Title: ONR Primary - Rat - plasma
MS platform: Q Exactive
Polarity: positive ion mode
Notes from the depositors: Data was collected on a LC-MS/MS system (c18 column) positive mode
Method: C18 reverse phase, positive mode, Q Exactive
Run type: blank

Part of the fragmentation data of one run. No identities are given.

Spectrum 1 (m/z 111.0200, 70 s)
69.9343	2
70.9422	100
87.0043	4
88.0045	4
88.9526	35
97.0096	4
106.9631	8

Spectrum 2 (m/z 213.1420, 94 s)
84.9598	5
88.0757	11
129.0480	20
131.0272	6
145.0428	36
147.0218	4
149.9404	13
179.1005	6
195.1299	13
197.1101	10
213.1420	100

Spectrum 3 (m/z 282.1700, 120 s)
68.9426	2
69.0451	13
78.0315	2
97.0647	2
159.0007	2
263.1765	5
282.1672	100

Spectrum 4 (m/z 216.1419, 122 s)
129.0483	6
130.0475	7
131.0445	68
133.0238	18
145.0429	8
146.0435	12
147.0392	100
148.0438	9
149.0186	7
181.0958	19
197.1272	50
198.1312	14
199.1068	26
216.1418	100

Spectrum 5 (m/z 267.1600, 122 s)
69.0451	18
171.0329	6
189.0436	5
209.0481	6
223.1799	2
227.0593	44
245.0697	100
249.1469	3
263.0547	3
263.0802	48
267.1573	18

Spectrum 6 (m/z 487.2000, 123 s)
69.0451	3
73.0288	4
89.0597	13
106.9868	3
148.9773	29
172.9675	3
208.9806	16
222.9961	17
224.9751	4
230.7414	3
275.0632	62
293.0736	100
294.0756	5
487.1982	87

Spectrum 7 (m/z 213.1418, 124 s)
69.0450	1
77.0055	1
113.0164	1
129.0478	22
131.0271	5
145.0428	35
146.0440	1
147.0220	3
179.0999	6
195.0950	1
195.1311	21
196.1333	2
197.1104	10
213.1418	100

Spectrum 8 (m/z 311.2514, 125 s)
69.0450	4
237.2330	6
293.2405	100
294.2430	15
295.2199	4
311.2508	23

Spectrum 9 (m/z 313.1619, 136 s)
69.0452	1
159.0804	1
185.1145	2
237.2326	1
238.2362	1
294.2431	29
295.2406	12
296.2223	1
296.2601	1
313.1618	100

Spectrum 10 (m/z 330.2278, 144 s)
69.0703	3
81.0701	3
95.0856	3
137.0087	3
153.0034	15
155.0191	19
171.0141	100
172.0137	6
221.1024	7
223.1189	8
239.1132	38
240.1137	3
307.2117	20
313.2195	9

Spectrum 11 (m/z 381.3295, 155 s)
69.0449	1
95.0159	1
113.0165	1
129.0478	18
131.0271	3
145.0427	25
147.0221	1
345.2744	1
347.2880	3
363.3192	7
364.3219	1
365.2981	4
366.3002	1
381.3296	100

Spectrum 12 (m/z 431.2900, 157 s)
155.0191	3
171.0140	9
413.2749	100
414.2776	14
